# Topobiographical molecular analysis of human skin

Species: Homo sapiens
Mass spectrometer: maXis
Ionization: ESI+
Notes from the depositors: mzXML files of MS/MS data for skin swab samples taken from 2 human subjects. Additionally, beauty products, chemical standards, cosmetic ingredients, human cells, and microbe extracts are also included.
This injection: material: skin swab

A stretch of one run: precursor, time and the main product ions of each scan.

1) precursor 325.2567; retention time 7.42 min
Ion m/z | abundance
:--- | :---
111.1177 | 65.8
121.1050 | 60.5
134.0996 | 55.3
137.1279 | 100.0
153.1233 | 57.9
163.1094 | 55.3
187.0012 | 52.6
199.0204 | 55.3
225.1412 | 63.1
260.1253 | 52.6
293.2846 | 68.4
303.3039 | 57.9
309.2187 | 60.5
323.0644 | 57.9

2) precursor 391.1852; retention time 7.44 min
Ion m/z | abundance
:--- | :---
152.0598 | 5.3
157.0058 | 3.1
175.0125 | 7.9
195.1192 | 4.6
206.0254 | 3.1
233.0347 | 5.1
251.0456 | 100.0
252.0463 | 11.3
253.0484 | 11.3
269.0605 | 3.7
295.2569 | 4.9
297.1512 | 3.0
326.0944 | 3.3
389.3126 | 3.5

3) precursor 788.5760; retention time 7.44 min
Ion m/z | abundance
:--- | :---
115.1118 | 31.1
142.9362 | 29.7
173.1543 | 100.0
174.1578 | 35.1
204.1548 | 32.4
231.1966 | 46.0
289.2336 | 71.7
360.3115 | 31.1
365.1355 | 31.1
425.2829 | 36.5
517.2718 | 31.1
663.5288 | 31.1
735.5270 | 32.4
771.5760 | 91.9

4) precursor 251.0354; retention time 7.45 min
Ion m/z | abundance
:--- | :---
107.0520 | 38.2
126.0464 | 47.3
151.0538 | 34.6
151.1491 | 36.4
152.0605 | 100.0
153.0658 | 72.7
163.1466 | 38.2
168.0569 | 43.6
171.0753 | 36.4
183.0555 | 36.4
209.9333 | 38.2
214.1194 | 40.0
232.0696 | 63.6
233.2239 | 34.6

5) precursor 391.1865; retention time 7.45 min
Ion m/z | abundance
:--- | :---
95.0473 | 3.5
149.0252 | 3.0
152.0603 | 10.5
168.0518 | 3.1
169.0649 | 3.8
215.0222 | 5.5
233.0338 | 5.5
251.0448 | 100.0
251.0885 | 3.1
252.0479 | 15.1
266.2597 | 3.2
269.0597 | 3.8
295.2548 | 6.6
296.2676 | 3.5

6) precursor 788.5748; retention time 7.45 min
Ion m/z | abundance
:--- | :---
115.1120 | 33.8
173.1506 | 100.0
203.1022 | 35.2
231.1976 | 60.6
245.1948 | 49.3
246.1421 | 33.8
252.0537 | 33.8
307.2602 | 40.9
337.1013 | 71.8
362.2841 | 36.6
447.3059 | 42.2
509.2510 | 38.0
612.3494 | 38.0
771.6002 | 63.4

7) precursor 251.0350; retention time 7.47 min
Ion m/z | abundance
:--- | :---
111.1197 | 52.6
119.0853 | 40.3
121.1028 | 38.6
135.1137 | 66.7
141.0647 | 38.6
152.0606 | 94.7
153.0679 | 100.0
166.9480 | 52.6
168.0544 | 49.1
179.0589 | 38.6
187.0268 | 38.6
233.0308 | 64.9
233.2240 | 80.7
234.0456 | 49.1

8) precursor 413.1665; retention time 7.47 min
Ion m/z | abundance
:--- | :---
94.0351 | 13.8
105.0309 | 16.1
123.1129 | 13.8
141.9989 | 13.2
172.1096 | 13.2
222.1026 | 14.4
245.2229 | 12.6
252.0396 | 13.2
273.0279 | 100.0
291.0280 | 14.9
295.2625 | 18.4
352.1763 | 15.5
393.3479 | 19.6
411.3664 | 13.2

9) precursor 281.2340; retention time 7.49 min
Ion m/z | abundance
:--- | :---
95.0862 | 23.8
109.1004 | 25.0
123.1148 | 22.5
133.0991 | 38.9
137.0935 | 23.5
147.1144 | 28.4
149.1295 | 24.7
151.1063 | 22.5
161.1304 | 33.3
189.1632 | 30.2
221.2256 | 22.8
245.2260 | 100.0
246.2248 | 31.5
263.2348 | 56.5

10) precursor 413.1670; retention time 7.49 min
Ion m/z | abundance
:--- | :---
107.0732 | 12.7
153.0200 | 11.4
154.9913 | 9.7
161.1248 | 9.7
209.0960 | 9.7
226.1715 | 10.1
253.0541 | 14.9
273.0265 | 100.0
274.0323 | 36.0
275.0359 | 11.4
291.0427 | 16.7
384.3701 | 9.2
394.4039 | 14.9
395.3681 | 12.3

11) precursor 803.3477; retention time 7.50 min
Ion m/z | abundance
:--- | :---
133.0816 | 8.6
251.0440 | 16.9
252.0459 | 10.3
283.2607 | 26.2
284.2663 | 15.6
307.1929 | 8.3
365.1197 | 12.0
391.2026 | 14.3
409.3910 | 9.0
413.1831 | 100.0
413.2627 | 10.0
414.1863 | 16.6
417.3378 | 10.3
801.5204 | 8.6

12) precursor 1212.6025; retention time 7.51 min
Ion m/z | abundance
:--- | :---
105.0328 | 25.0
129.0538 | 15.2
177.0891 | 48.1
178.0940 | 15.2
201.1111 | 100.0
202.1133 | 29.7
255.1556 | 30.9
273.1667 | 39.1
377.1913 | 60.6
383.2041 | 20.3
401.2142 | 51.2
402.2218 | 19.5
473.2752 | 21.5
745.3374 | 24.2

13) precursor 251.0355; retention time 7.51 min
Ion m/z | abundance
:--- | :---
107.0830 | 32.4
109.1003 | 32.4
118.0721 | 30.9
137.1256 | 30.9
139.0553 | 30.9
146.0767 | 30.9
151.0026 | 32.4
151.0539 | 33.8
152.0585 | 58.8
153.0658 | 100.0
156.0624 | 38.2
177.1671 | 39.7
202.0582 | 30.9
233.0359 | 38.2

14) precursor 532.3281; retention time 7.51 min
Ion m/z | abundance
:--- | :---
133.0829 | 15.9
175.1327 | 9.1
221.1349 | 23.4
233.0734 | 12.3
264.8862 | 9.5
309.1581 | 10.3
309.2769 | 100.0
310.2739 | 21.0
395.2145 | 11.5
435.3661 | 95.2
436.3713 | 17.9
452.3923 | 31.7
453.3895 | 20.2
485.3823 | 9.5

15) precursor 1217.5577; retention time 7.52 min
Ion m/z | abundance
:--- | :---
95.0500 | 43.9
105.0326 | 43.9
105.0722 | 43.9
202.1119 | 43.9
217.0971 | 45.6
273.1654 | 68.5
320.2083 | 43.9
377.1915 | 56.2
396.8452 | 49.1
532.2797 | 42.1
559.2847 | 61.4
695.3619 | 64.9
946.4500 | 42.1
1213.6440 | 100.0

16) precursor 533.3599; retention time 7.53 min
Ion m/z | abundance
:--- | :---
133.0842 | 12.2
141.1126 | 15.5
178.1131 | 9.8
233.0750 | 8.6
309.2763 | 39.9
310.2831 | 8.8
435.3612 | 31.9
452.3923 | 100.0
453.3981 | 31.6
454.4098 | 9.1
457.3463 | 51.8
524.8715 | 19.4
525.3687 | 14.2
531.3703 | 11.9

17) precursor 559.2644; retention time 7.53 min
Ion m/z | abundance
:--- | :---
108.0521 | 39.7
142.9368 | 100.0
149.0933 | 38.1
169.0482 | 36.5
178.1263 | 34.9
309.2858 | 34.9
313.2769 | 61.9
337.1110 | 34.9
366.1316 | 44.4
455.3332 | 41.2
456.3427 | 46.0
511.3037 | 42.8
521.3766 | 36.5
539.4148 | 38.1

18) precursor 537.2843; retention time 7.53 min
Ion m/z | abundance
:--- | :---
95.0772 | 8.2
125.0930 | 7.6
155.1076 | 7.6
232.1225 | 7.9
233.2325 | 7.9
269.2450 | 17.0
309.2751 | 15.5
327.1905 | 7.3
359.3273 | 10.0
457.3482 | 100.0
458.3505 | 28.5
523.4274 | 8.5
527.8351 | 8.2
535.3205 | 7.9

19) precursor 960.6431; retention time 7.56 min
Ion m/z | abundance
:--- | :---
107.0851 | 8.7
139.0765 | 10.1
141.0884 | 9.4
145.0717 | 8.7
309.2767 | 100.0
310.2799 | 50.4
329.0707 | 9.1
353.2558 | 9.4
603.3068 | 10.5
849.0303 | 9.8
942.6434 | 9.8
943.6379 | 12.7
945.6674 | 9.1
957.3810 | 9.1

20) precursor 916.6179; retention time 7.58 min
Ion m/z | abundance
:--- | :---
169.1025 | 7.1
301.1816 | 7.4
309.2768 | 100.0
310.2787 | 39.3
310.3313 | 8.2
327.1976 | 7.1
365.1349 | 7.6
409.3024 | 6.9
603.3138 | 8.4
677.9740 | 12.1
789.9919 | 11.1
899.5331 | 6.9
899.6447 | 17.4
900.6290 | 10.8

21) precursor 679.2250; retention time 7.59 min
Ion m/z | abundance
:--- | :---
105.0355 | 3.3
147.1117 | 3.3
337.1026 | 43.3
338.1049 | 6.3
351.2927 | 3.0
365.1326 | 100.0
366.1387 | 23.2
379.2847 | 4.3
387.2285 | 3.3
425.1846 | 3.0
593.3079 | 3.4
626.9242 | 3.6
675.4584 | 3.7
677.4709 | 3.8

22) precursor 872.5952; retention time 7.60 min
Ion m/z | abundance
:--- | :---
107.9694 | 7.6
123.0755 | 6.1
197.1986 | 6.4
291.2927 | 6.4
309.2396 | 7.1
309.2769 | 100.0
310.2815 | 19.1
337.1071 | 11.7
353.3020 | 7.6
483.3737 | 8.1
595.3195 | 7.9
655.4317 | 6.6
855.6057 | 23.1
856.6030 | 13.5

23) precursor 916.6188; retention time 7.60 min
Ion m/z | abundance
:--- | :---
166.1296 | 11.7
173.1309 | 10.9
177.0877 | 12.1
190.0997 | 10.9
236.9532 | 11.7
265.1354 | 9.7
293.6762 | 13.0
309.2774 | 100.0
310.2794 | 35.6
313.2737 | 10.5
568.3173 | 10.5
745.5056 | 9.7
751.5706 | 9.7
790.0020 | 12.5

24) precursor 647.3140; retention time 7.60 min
Ion m/z | abundance
:--- | :---
133.0809 | 13.9
149.0617 | 33.7
173.0577 | 13.4
189.1060 | 13.4
239.0850 | 13.9
287.1387 | 20.8
315.1375 | 13.9
330.2219 | 13.4
337.1029 | 100.0
523.3547 | 15.0
523.7050 | 13.4
527.3945 | 53.5
637.9589 | 13.9
644.5154 | 14.4

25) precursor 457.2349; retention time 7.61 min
Ion m/z | abundance
:--- | :---
105.0334 | 37.9
111.0443 | 36.2
129.0553 | 36.2
141.1150 | 100.0
147.0466 | 43.1
178.0918 | 39.7
187.1127 | 77.5
205.1931 | 37.9
233.0703 | 39.7
272.0756 | 48.3
281.1353 | 39.7
325.2765 | 41.4
345.0641 | 41.4
455.3518 | 93.1

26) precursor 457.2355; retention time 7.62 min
Ion m/z | abundance
:--- | :---
93.0698 | 68.4
105.0558 | 63.1
121.0983 | 57.9
137.0975 | 94.7
175.0195 | 57.9
193.1573 | 57.9
195.2102 | 57.9
244.2245 | 57.9
305.3535 | 60.5
349.2869 | 60.5
415.2890 | 68.4
441.3857 | 100.0
447.2738 | 76.3
455.3533 | 65.8

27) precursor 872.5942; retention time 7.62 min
Ion m/z | abundance
:--- | :---
105.0314 | 9.2
133.0999 | 9.6
203.1703 | 9.6
209.1189 | 9.6
219.1171 | 9.6
309.2761 | 100.0
310.2792 | 18.4
310.7026 | 11.1
337.1030 | 14.6
365.1377 | 13.4
453.3374 | 9.6
457.2458 | 12.3
721.8809 | 11.5
855.6018 | 10.7

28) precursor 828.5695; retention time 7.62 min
Ion m/z | abundance
:--- | :---
109.1003 | 5.3
173.1571 | 12.9
174.1368 | 5.1
231.1931 | 5.8
267.1559 | 5.6
291.2670 | 5.1
300.6883 | 6.0
309.2766 | 100.0
310.2819 | 13.5
333.2672 | 5.1
449.4165 | 5.3
691.3646 | 7.8
811.5779 | 20.4
812.5808 | 11.3

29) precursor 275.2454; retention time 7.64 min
Ion m/z | abundance
:--- | :---
97.1008 | 4.3
103.0732 | 7.8
117.0902 | 3.2
125.0953 | 2.4
131.1043 | 3.0
135.1157 | 3.6
158.1231 | 2.5
159.1372 | 3.4
171.1745 | 2.4
201.1861 | 3.6
213.1808 | 3.4
237.2208 | 3.4
257.2462 | 100.0
258.2492 | 20.9

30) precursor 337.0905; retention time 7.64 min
Ion m/z | abundance
:--- | :---
109.1024 | 12.6
139.1162 | 12.1
150.0610 | 12.1
179.1786 | 12.6
239.2330 | 82.1
257.2455 | 100.0
258.2516 | 25.3
276.2558 | 18.9
295.1959 | 19.5
306.8771 | 13.7
313.1995 | 21.0
331.2134 | 20.0
335.1172 | 12.6
335.2992 | 17.4

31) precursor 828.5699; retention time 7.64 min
Ion m/z | abundance
:--- | :---
115.1106 | 12.7
145.1027 | 13.2
173.1493 | 28.9
231.1940 | 36.6
301.2068 | 17.3
309.2760 | 100.0
310.2792 | 25.4
314.2099 | 14.2
315.2434 | 19.3
333.2550 | 12.7
353.3115 | 17.8
571.4755 | 15.2
825.5151 | 13.2
826.9592 | 13.2

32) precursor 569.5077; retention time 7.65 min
Ion m/z | abundance
:--- | :---
105.0681 | 27.7
121.0612 | 25.5
177.1141 | 33.0
239.2349 | 70.2
332.2264 | 27.7
370.3014 | 27.7
443.3135 | 26.6
521.8865 | 35.1
525.2575 | 25.5
551.5210 | 100.0
552.5212 | 75.5
555.8360 | 24.5
566.3758 | 28.7
567.3621 | 37.2

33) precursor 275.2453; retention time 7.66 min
Ion m/z | abundance
:--- | :---
89.0918 | 25.8
103.1064 | 100.0
104.1109 | 25.0
111.1172 | 25.0
117.1262 | 43.3
121.1324 | 20.8
122.1434 | 22.5
125.1375 | 24.2
127.1133 | 20.8
149.1788 | 35.0
173.2093 | 22.5
187.2260 | 30.0
201.2466 | 29.2
215.2699 | 25.0

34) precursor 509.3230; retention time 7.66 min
Ion m/z | abundance
:--- | :---
107.1158 | 20.0
137.1736 | 38.4
177.1667 | 19.2
193.1798 | 19.2
237.2972 | 19.2
245.2103 | 25.6
257.3252 | 100.0
275.3455 | 64.8
283.2604 | 61.6
362.3460 | 21.6
457.4819 | 20.8
494.5723 | 20.8
506.5153 | 27.2
507.4808 | 28.8

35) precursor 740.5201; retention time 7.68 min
Ion m/z | abundance
:--- | :---
177.2129 | 32.1
275.2090 | 28.4
309.3861 | 28.4
337.3154 | 100.0
338.3221 | 63.0
387.4030 | 25.9
602.8525 | 29.6
636.8959 | 28.4
684.8755 | 30.9
723.9805 | 34.6
724.9867 | 81.5
736.8694 | 54.3
737.8697 | 38.3
738.0481 | 27.2

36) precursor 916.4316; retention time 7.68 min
Ion m/z | abundance
:--- | :---
105.0989 | 18.7
111.1124 | 5.7
123.1194 | 8.0
177.2015 | 100.0
178.2052 | 13.2
183.2161 | 6.9
201.2387 | 6.2
377.4325 | 34.0
378.4380 | 9.0
545.5793 | 8.2
577.6646 | 17.7
578.6656 | 8.6
705.7860 | 6.1
778.9042 | 4.3

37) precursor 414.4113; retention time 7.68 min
Ion m/z | abundance
:--- | :---
107.0560 | 11.0
153.0626 | 9.6
171.1370 | 9.6
175.1460 | 9.6
177.1944 | 10.1
221.2696 | 10.1
273.8448 | 9.6
293.0443 | 11.5
320.3289 | 11.0
323.4009 | 10.1
351.3135 | 11.9
379.6563 | 9.6
396.6691 | 100.0
397.6713 | 35.3

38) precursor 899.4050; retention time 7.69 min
Ion m/z | abundance
:--- | :---
105.0988 | 19.9
111.1127 | 4.8
177.2017 | 100.0
178.2058 | 11.2
183.2144 | 4.8
201.2363 | 4.5
377.4318 | 64.6
378.4349 | 15.1
505.5594 | 6.1
577.6628 | 37.7
578.6682 | 16.4
723.8135 | 4.6
777.8969 | 9.5
778.9053 | 6.5

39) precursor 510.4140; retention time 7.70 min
Ion m/z | abundance
:--- | :---
89.1157 | 6.3
133.1668 | 13.3
177.1988 | 5.6
177.2227 | 11.5
184.1039 | 5.8
195.2430 | 5.6
221.2753 | 8.3
233.2239 | 6.5
239.2934 | 7.6
283.3507 | 30.6
449.6620 | 10.1
493.7200 | 100.0
494.7235 | 25.2
495.7243 | 7.9

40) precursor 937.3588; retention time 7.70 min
Ion m/z | abundance
:--- | :---
101.1198 | 52.5
196.2493 | 75.0
219.2588 | 72.5
235.2571 | 60.0
279.2888 | 57.5
333.4019 | 52.5
337.3207 | 90.0
339.1238 | 57.5
365.3849 | 100.0
414.6849 | 50.0
443.3679 | 72.5
505.7289 | 50.0
540.4477 | 70.0
641.9049 | 60.0

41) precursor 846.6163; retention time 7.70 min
Ion m/z | abundance
:--- | :---
277.3412 | 47.6
329.0946 | 47.6
365.3629 | 71.4
366.3709 | 45.2
464.6597 | 47.6
495.6761 | 50.0
529.6694 | 50.0
530.7089 | 45.2
535.7053 | 50.0
554.4069 | 66.7
687.7675 | 47.6
721.9853 | 54.8
830.1517 | 76.2
831.1673 | 100.0

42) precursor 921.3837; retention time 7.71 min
Ion m/z | abundance
:--- | :---
105.0650 | 31.8
111.0782 | 16.9
177.1450 | 100.0
178.1489 | 21.7
377.3118 | 20.4
378.3103 | 21.5
545.4081 | 39.5
577.4809 | 11.2
578.4816 | 12.9
599.4703 | 28.5
799.6442 | 12.3
917.7604 | 34.9
918.7582 | 26.3
919.7628 | 15.4

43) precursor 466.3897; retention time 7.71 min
Ion m/z | abundance
:--- | :---
133.1267 | 19.0
177.1475 | 4.9
177.1669 | 14.8
195.1843 | 8.4
221.2045 | 3.9
239.2228 | 38.4
240.2321 | 4.3
343.4237 | 9.5
365.2496 | 4.2
406.4893 | 4.2
421.4790 | 4.0
449.5231 | 100.0
450.5292 | 27.3
451.5300 | 5.0

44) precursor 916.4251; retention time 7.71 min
Ion m/z | abundance
:--- | :---
105.0667 | 68.4
111.0774 | 12.8
123.0846 | 10.4
177.1446 | 100.0
178.1492 | 16.0
201.1731 | 13.2
255.2388 | 21.9
377.3120 | 50.7
545.4249 | 16.0
577.4805 | 26.4
578.4921 | 12.2
599.4658 | 17.0
777.6544 | 16.3
900.7300 | 14.2

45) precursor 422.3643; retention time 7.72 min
Ion m/z | abundance
:--- | :---
108.1089 | 4.3
133.1253 | 11.8
134.1320 | 4.1
151.1448 | 5.8
177.1659 | 14.2
195.1830 | 48.4
196.1892 | 7.0
222.1846 | 7.2
251.1276 | 13.0
341.3135 | 4.1
366.2510 | 4.3
405.4831 | 100.0
406.4908 | 26.2
407.4916 | 12.0

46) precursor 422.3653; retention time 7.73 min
Ion m/z | abundance
:--- | :---
125.1301 | 3.0
133.0838 | 22.2
151.0942 | 3.3
177.1095 | 12.6
195.1207 | 47.6
196.1237 | 3.0
251.0464 | 9.5
299.2915 | 8.4
300.2953 | 3.2
339.2918 | 5.4
340.2853 | 3.0
405.3553 | 100.0
406.3579 | 29.3
407.3635 | 6.5

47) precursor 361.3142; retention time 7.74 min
Ion m/z | abundance
:--- | :---
89.0637 | 3.2
105.0314 | 31.2
106.0373 | 2.6
109.1023 | 2.9
133.0855 | 8.1
149.0204 | 3.2
151.0945 | 9.4
163.0737 | 100.0
164.0774 | 14.5
227.1591 | 2.9
248.1706 | 2.7
249.2586 | 2.7
275.1964 | 2.9
321.1049 | 2.6

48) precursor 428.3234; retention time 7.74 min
Ion m/z | abundance
:--- | :---
107.0705 | 54.1
109.0961 | 56.8
120.0831 | 59.5
142.9528 | 54.1
155.1348 | 54.1
163.1397 | 51.4
173.1334 | 51.4
187.0228 | 91.9
251.2495 | 56.8
273.0237 | 54.1
300.1265 | 73.0
317.2987 | 97.3
397.2569 | 100.0
426.1853 | 54.1

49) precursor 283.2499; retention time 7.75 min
Ion m/z | abundance
:--- | :---
107.0861 | 33.8
109.1016 | 18.0
111.1141 | 19.0
121.1005 | 20.0
125.0950 | 26.9
135.1156 | 33.4
143.1022 | 18.0
149.1319 | 21.3
153.1255 | 35.7
163.1468 | 20.3
167.1398 | 23.9
181.1572 | 36.4
247.2404 | 92.8
265.2507 | 100.0

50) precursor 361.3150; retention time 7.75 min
Ion m/z | abundance
:--- | :---
105.0325 | 31.5
106.0358 | 6.0
111.1168 | 3.1
121.1006 | 2.6
125.0952 | 3.1
132.9968 | 2.6
151.0943 | 6.6
163.0736 | 100.0
164.0770 | 17.9
205.0764 | 2.6
221.1172 | 2.5
307.2256 | 2.9
321.1055 | 6.9
341.3008 | 3.2

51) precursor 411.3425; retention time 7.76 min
Ion m/z | abundance
:--- | :---
94.0776 | 52.8
98.1058 | 49.1
107.0678 | 43.4
123.0733 | 45.3
155.0854 | 47.2
157.1023 | 77.4
177.0904 | 52.8
266.2612 | 58.5
301.2610 | 45.3
317.3060 | 62.3
340.3127 | 45.3
393.3481 | 49.1
396.4155 | 100.0
409.3291 | 54.7

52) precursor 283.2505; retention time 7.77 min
Ion m/z | abundance
:--- | :---
97.1000 | 25.2
109.1002 | 35.9
121.0993 | 38.5
125.0949 | 24.9
135.1144 | 46.9
149.1315 | 41.5
153.1258 | 28.8
163.1464 | 30.8
167.1411 | 27.3
177.1624 | 32.6
191.1768 | 27.0
247.2406 | 100.0
248.2453 | 24.3
265.2505 | 61.1

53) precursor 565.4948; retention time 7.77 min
Ion m/z | abundance
:--- | :---
121.0999 | 4.6
135.1166 | 5.7
149.1301 | 4.0
157.1210 | 3.8
185.1528 | 5.9
247.2400 | 23.4
265.2512 | 100.0
266.2550 | 16.3
283.2622 | 48.5
284.2644 | 8.3
529.4939 | 11.1
530.4994 | 4.9
547.5088 | 8.9
548.5122 | 4.4

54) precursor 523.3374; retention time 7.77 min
Ion m/z | abundance
:--- | :---
109.0568 | 25.5
175.1381 | 25.5
176.1130 | 25.5
237.2276 | 24.5
243.1634 | 28.7
282.2768 | 29.8
309.2786 | 50.0
313.2740 | 29.8
319.3305 | 26.6
481.3299 | 25.5
520.3688 | 29.8
521.2098 | 100.0
521.3401 | 29.8
521.4194 | 36.2

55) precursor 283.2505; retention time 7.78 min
Ion m/z | abundance
:--- | :---
109.0982 | 28.1
111.0790 | 25.8
121.1004 | 53.3
125.0948 | 50.7
135.1162 | 52.7
139.1108 | 31.0
149.1292 | 69.6
153.1267 | 32.4
163.1471 | 53.0
167.1423 | 36.4
191.1774 | 41.6
195.1718 | 29.8
247.2407 | 100.0
265.2511 | 64.5

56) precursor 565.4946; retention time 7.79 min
Ion m/z | abundance
:--- | :---
107.0837 | 4.7
109.0992 | 6.6
135.1138 | 7.4
163.1446 | 5.6
171.1347 | 6.6
181.1587 | 10.0
247.2402 | 15.8
265.2510 | 100.0
266.2564 | 24.5
283.2629 | 53.7
284.2651 | 8.6
529.4969 | 12.4
530.5022 | 4.8
547.5071 | 12.4

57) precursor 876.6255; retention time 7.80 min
Ion m/z | abundance
:--- | :---
97.1001 | 28.6
117.0882 | 42.8
131.0732 | 28.6
133.0840 | 37.4
173.1492 | 33.0
221.1355 | 39.5
309.1801 | 33.0
313.3030 | 47.2
358.3405 | 34.1
365.1304 | 39.5
465.3107 | 53.9
859.6353 | 100.0
860.6398 | 63.7
873.5149 | 48.4

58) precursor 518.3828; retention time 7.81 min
Ion m/z | abundance
:--- | :---
172.1043 | 8.8
177.0908 | 15.0
178.1024 | 7.5
189.1122 | 11.1
227.1250 | 75.2
228.1276 | 20.4
245.1361 | 100.0
246.1433 | 15.8
313.2704 | 85.8
314.2747 | 16.5
481.3479 | 10.9
482.3477 | 8.3
483.3653 | 48.3
484.3723 | 17.3

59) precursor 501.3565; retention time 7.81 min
Ion m/z | abundance
:--- | :---
125.0945 | 16.7
177.0876 | 14.5
189.1196 | 8.9
227.1257 | 100.0
228.1268 | 11.7
243.1185 | 11.3
245.1356 | 69.1
313.2717 | 52.8
314.2757 | 20.2
315.2802 | 9.6
481.3495 | 13.1
482.3573 | 9.9
483.3647 | 49.6
484.3671 | 33.3

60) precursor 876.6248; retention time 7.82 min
Ion m/z | abundance
:--- | :---
113.1301 | 20.6
133.0831 | 26.5
221.1406 | 28.7
229.1140 | 19.9
265.1643 | 19.9
337.1001 | 27.2
355.2010 | 18.4
365.1340 | 25.7
366.1342 | 25.7
433.3375 | 23.5
446.3280 | 18.4
859.6359 | 100.0
860.6392 | 41.2
873.5027 | 22.1

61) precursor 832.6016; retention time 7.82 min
Ion m/z | abundance
:--- | :---
133.0826 | 40.2
277.1126 | 19.7
313.3000 | 23.6
337.1016 | 29.9
344.1411 | 18.9
353.2105 | 32.3
357.3567 | 18.9
424.3333 | 18.9
429.3102 | 19.7
491.3353 | 18.1
495.3357 | 19.7
521.3430 | 40.2
815.6034 | 100.0
816.6127 | 28.3

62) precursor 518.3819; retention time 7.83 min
Ion m/z | abundance
:--- | :---
101.0957 | 10.4
177.0897 | 14.4
227.1252 | 79.6
228.1282 | 21.6
243.1187 | 20.8
245.1382 | 53.2
247.1412 | 14.0
313.2706 | 61.6
314.2756 | 18.0
481.3523 | 44.0
482.3561 | 14.0
483.3678 | 100.0
484.3686 | 40.8
485.3761 | 13.2

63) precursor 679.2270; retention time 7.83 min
Ion m/z | abundance
:--- | :---
127.0349 | 3.9
135.0404 | 3.8
135.0751 | 4.1
175.1325 | 4.1
219.2201 | 4.1
337.1024 | 50.1
338.1021 | 15.0
339.1077 | 8.1
365.1334 | 100.0
366.1381 | 22.4
367.1376 | 9.7
377.2003 | 3.9
520.3884 | 3.9
677.4498 | 4.1

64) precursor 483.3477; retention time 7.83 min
Ion m/z | abundance
:--- | :---
97.1000 | 19.3
141.1096 | 18.5
152.1382 | 21.0
201.1124 | 20.2
209.0786 | 21.8
215.0600 | 24.4
225.1051 | 20.2
227.1234 | 39.5
304.9818 | 20.2
321.1087 | 22.7
338.2177 | 23.5
383.3298 | 20.2
435.3592 | 38.6
481.3659 | 100.0

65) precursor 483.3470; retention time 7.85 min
Ion m/z | abundance
:--- | :---
126.0984 | 36.1
171.0995 | 93.1
189.1073 | 100.0
227.1259 | 66.7
239.2343 | 47.2
240.2492 | 40.3
258.8183 | 37.5
285.2720 | 44.4
321.1015 | 33.3
327.2045 | 34.7
331.7443 | 34.7
337.1121 | 37.5
435.3557 | 72.3
481.3635 | 69.5

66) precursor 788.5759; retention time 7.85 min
Ion m/z | abundance
:--- | :---
133.0839 | 21.3
265.1542 | 12.0
269.2835 | 15.5
313.3106 | 18.9
337.0983 | 12.7
357.3330 | 13.4
365.1345 | 28.9
381.2939 | 28.2
475.3345 | 19.2
551.4543 | 14.1
577.4626 | 15.1
771.5825 | 100.0
772.5811 | 38.1
773.5972 | 16.8

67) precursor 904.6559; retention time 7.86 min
Ion m/z | abundance
:--- | :---
123.1151 | 27.9
173.1545 | 51.2
231.1945 | 88.3
238.9865 | 30.2
313.2696 | 27.9
339.2314 | 31.4
347.2818 | 26.7
365.1350 | 36.0
385.1927 | 27.9
493.3467 | 48.8
495.3665 | 100.0
543.4051 | 27.9
887.6554 | 38.4
888.6736 | 73.2

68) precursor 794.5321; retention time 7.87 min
Ion m/z | abundance
:--- | :---
190.0420 | 24.0
337.1028 | 51.0
382.2770 | 24.0
385.2298 | 36.0
403.3550 | 25.0
411.3400 | 25.0
455.3025 | 28.0
471.2593 | 26.0
477.3384 | 24.0
773.6010 | 38.0
774.5980 | 31.0
790.6142 | 100.0
791.6245 | 38.0
792.6153 | 24.0

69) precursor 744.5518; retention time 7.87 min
Ion m/z | abundance
:--- | :---
133.0830 | 12.4
177.1109 | 23.8
221.1361 | 14.3
265.1598 | 15.5
309.1925 | 11.7
313.3086 | 17.4
337.1041 | 52.1
357.3375 | 14.3
447.3086 | 10.9
503.2961 | 14.8
727.5567 | 100.0
728.5581 | 38.9
729.5665 | 21.5
741.4838 | 11.9

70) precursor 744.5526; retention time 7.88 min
Ion m/z | abundance
:--- | :---
117.0882 | 12.3
133.0842 | 33.4
141.1615 | 10.2
177.1096 | 18.8
221.1367 | 8.9
313.3077 | 26.2
337.0995 | 43.8
357.3310 | 12.2
503.3054 | 17.3
504.3041 | 9.0
683.5325 | 10.4
727.5562 | 100.0
728.5565 | 51.9
729.5603 | 16.7

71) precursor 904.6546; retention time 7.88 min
Ion m/z | abundance
:--- | :---
115.1124 | 24.1
145.1002 | 36.6
157.1122 | 22.3
173.1535 | 57.1
174.1537 | 24.1
231.1940 | 100.0
233.1711 | 39.3
233.1947 | 25.9
261.1073 | 22.3
289.2393 | 41.1
295.0097 | 25.0
495.3654 | 54.5
869.5844 | 22.3
888.6798 | 52.7

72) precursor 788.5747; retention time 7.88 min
Ion m/z | abundance
:--- | :---
111.0443 | 30.8
133.0838 | 45.1
164.1164 | 25.3
251.0447 | 29.7
343.1535 | 27.5
357.3364 | 42.8
365.1346 | 37.4
449.3186 | 61.5
459.2906 | 27.5
485.2768 | 27.5
727.5573 | 30.8
771.5829 | 100.0
772.5987 | 46.1
773.5212 | 29.7

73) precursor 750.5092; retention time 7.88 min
Ion m/z | abundance
:--- | :---
134.0880 | 17.8
173.1502 | 19.5
174.1526 | 16.1
185.1279 | 15.5
269.7121 | 15.5
272.1936 | 16.1
337.1039 | 56.9
365.1347 | 31.0
366.1429 | 16.1
729.5435 | 20.7
730.5639 | 16.7
746.5844 | 100.0
747.5875 | 63.2
748.5910 | 16.7

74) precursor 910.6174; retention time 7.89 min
Ion m/z | abundance
:--- | :---
143.0884 | 41.0
178.0732 | 44.2
206.1025 | 41.0
227.1232 | 57.4
231.1922 | 37.7
233.2008 | 37.7
337.1059 | 37.7
351.1808 | 36.0
362.3447 | 36.0
537.3739 | 36.0
669.6886 | 37.7
684.9836 | 44.2
906.6977 | 100.0
907.6934 | 57.4

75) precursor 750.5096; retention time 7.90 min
Ion m/z | abundance
:--- | :---
115.1097 | 24.1
139.0741 | 21.4
231.1954 | 26.8
243.1078 | 22.3
290.2283 | 24.1
327.7590 | 21.4
337.1024 | 100.0
360.1759 | 37.5
365.1299 | 73.2
463.3750 | 23.2
714.5181 | 24.1
743.0405 | 22.3
746.5901 | 84.0
747.5836 | 60.7

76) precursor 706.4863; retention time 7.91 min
Ion m/z | abundance
:--- | :---
105.0722 | 3.4
147.1190 | 3.5
222.1541 | 4.1
337.1036 | 10.5
365.1344 | 100.0
366.1361 | 34.9
367.1361 | 8.8
636.3682 | 3.8
685.5321 | 9.2
685.5773 | 4.1
702.5610 | 19.4
703.4780 | 4.0
703.5676 | 16.4
704.5674 | 9.8

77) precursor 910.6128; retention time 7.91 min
Ion m/z | abundance
:--- | :---
95.0481 | 32.9
175.1459 | 30.0
269.7229 | 32.9
271.1549 | 34.3
320.1443 | 32.9
403.1397 | 38.6
427.2370 | 31.4
459.2568 | 35.7
532.3486 | 31.4
772.2539 | 44.3
906.7023 | 100.0
907.5207 | 35.7
907.7096 | 54.3
908.6771 | 31.4

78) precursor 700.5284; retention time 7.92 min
Ion m/z | abundance
:--- | :---
117.0902 | 4.8
133.0840 | 15.7
163.0732 | 5.0
177.1104 | 14.6
221.1343 | 5.4
265.1641 | 8.8
313.3086 | 14.4
337.1043 | 10.5
343.1549 | 5.5
357.3324 | 12.5
459.2799 | 11.3
683.5288 | 100.0
684.5325 | 36.4
685.5377 | 6.8

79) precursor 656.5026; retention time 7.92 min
Ion m/z | abundance
:--- | :---
133.0836 | 13.1
141.1640 | 5.6
177.1105 | 10.0
221.1334 | 11.6
265.1622 | 14.0
309.1866 | 7.0
313.3082 | 11.0
357.3327 | 12.1
371.2254 | 7.8
401.3586 | 5.5
415.2506 | 14.4
639.5037 | 100.0
640.5075 | 55.8
641.5037 | 8.8

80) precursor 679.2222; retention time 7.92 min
Ion m/z | abundance
:--- | :---
127.1472 | 2.8
177.1117 | 4.4
337.1030 | 31.4
338.1064 | 8.6
365.1345 | 100.0
366.1384 | 20.2
367.1413 | 5.0
381.3013 | 2.8
419.2453 | 2.8
440.2468 | 2.8
487.4172 | 2.9
592.4712 | 2.8
676.4509 | 2.8
677.4608 | 28.9

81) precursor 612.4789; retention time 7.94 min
Ion m/z | abundance
:--- | :---
127.1516 | 7.9
133.0840 | 15.3
177.1089 | 10.7
221.1387 | 10.5
225.2594 | 7.4
265.1595 | 7.9
309.1858 | 11.9
313.3075 | 22.2
357.3340 | 11.4
358.3378 | 8.1
371.2233 | 16.3
595.4752 | 100.0
596.4781 | 40.5
597.4822 | 9.1

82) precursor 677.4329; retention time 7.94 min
Ion m/z | abundance
:--- | :---
105.0301 | 8.5
149.0593 | 4.6
163.0705 | 8.9
209.1852 | 4.6
219.2085 | 4.6
243.1012 | 4.8
252.1549 | 4.8
337.1018 | 71.5
338.1048 | 12.7
343.1584 | 5.0
361.2256 | 6.2
365.1351 | 100.0
366.1398 | 14.3
367.1424 | 6.4

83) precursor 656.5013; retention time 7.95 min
Ion m/z | abundance
:--- | :---
133.0818 | 17.1
177.1099 | 20.9
221.1363 | 12.6
265.1644 | 10.3
269.2842 | 8.0
313.3068 | 14.3
353.2135 | 9.5
357.3355 | 24.1
359.3535 | 9.5
415.2537 | 18.8
551.4547 | 8.0
639.5009 | 100.0
640.5022 | 57.8
641.5018 | 20.1

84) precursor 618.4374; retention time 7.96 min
Ion m/z | abundance
:--- | :---
127.0350 | 36.7
151.0734 | 31.7
177.1073 | 36.7
269.2918 | 35.4
291.2704 | 40.5
327.2586 | 32.9
363.2611 | 41.8
365.2326 | 35.4
614.5231 | 40.5
615.5122 | 100.0
616.3732 | 39.3
616.4100 | 35.4
616.5096 | 38.0
616.5607 | 50.7

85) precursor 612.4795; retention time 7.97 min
Ion m/z | abundance
:--- | :---
133.0839 | 17.1
177.1094 | 18.8
178.1129 | 5.9
221.1371 | 5.8
265.1621 | 8.3
313.3083 | 12.4
314.3114 | 4.6
357.3343 | 10.3
371.2264 | 19.9
372.2289 | 5.4
551.4472 | 5.0
595.4766 | 100.0
596.4785 | 37.6
597.4812 | 8.3

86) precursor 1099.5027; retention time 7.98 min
Ion m/z | abundance
:--- | :---
105.0300 | 19.0
111.0415 | 13.2
123.0423 | 12.9
177.0891 | 100.0
178.0903 | 16.3
201.1141 | 14.4
377.1899 | 76.4
378.1970 | 13.8
577.2966 | 31.0
578.3018 | 19.9
579.3085 | 17.5
777.4091 | 13.5
778.4068 | 12.3
905.4426 | 17.5

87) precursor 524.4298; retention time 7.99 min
Ion m/z | abundance
:--- | :---
133.0847 | 12.9
177.1107 | 12.0
221.1367 | 4.4
239.1479 | 2.1
265.1646 | 2.3
283.1743 | 17.5
284.1752 | 2.9
313.3086 | 8.0
357.3340 | 5.1
419.3700 | 2.5
507.4233 | 100.0
508.4284 | 25.6
509.4289 | 6.3

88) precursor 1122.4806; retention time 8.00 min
Ion m/z | abundance
:--- | :---
107.9653 | 37.3
141.0953 | 37.3
177.0916 | 59.7
183.1013 | 38.8
199.1044 | 38.8
205.0952 | 40.3
297.1787 | 38.8
425.2050 | 40.3
456.8907 | 38.8
545.2294 | 43.3
599.2780 | 100.0
745.3398 | 41.8
799.3815 | 43.3
1000.4670 | 65.7

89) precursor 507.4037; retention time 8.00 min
Ion m/z | abundance
:--- | :---
114.1326 | 11.8
133.0851 | 84.3
177.1100 | 53.7
195.1168 | 13.1
221.1381 | 21.4
222.1419 | 14.8
283.1718 | 100.0
284.1787 | 31.5
313.3070 | 30.1
337.1109 | 15.3
357.3306 | 23.1
365.1416 | 17.5
427.3277 | 24.0
463.3994 | 25.3

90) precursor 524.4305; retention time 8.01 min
Ion m/z | abundance
:--- | :---
133.0851 | 9.3
177.1102 | 8.6
221.1363 | 2.3
283.1735 | 14.9
313.3083 | 5.8
357.3344 | 3.7
507.4246 | 100.0
508.4267 | 22.2
509.4300 | 4.0

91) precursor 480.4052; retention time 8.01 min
Ion m/z | abundance
:--- | :---
105.0321 | 4.4
133.0843 | 12.0
134.0893 | 2.5
177.0899 | 7.6
177.1101 | 7.2
195.1226 | 2.6
239.1483 | 20.5
240.1513 | 4.6
269.2824 | 3.5
313.3070 | 6.5
357.3345 | 3.0
463.3981 | 100.0
464.4010 | 24.7
465.4041 | 8.5
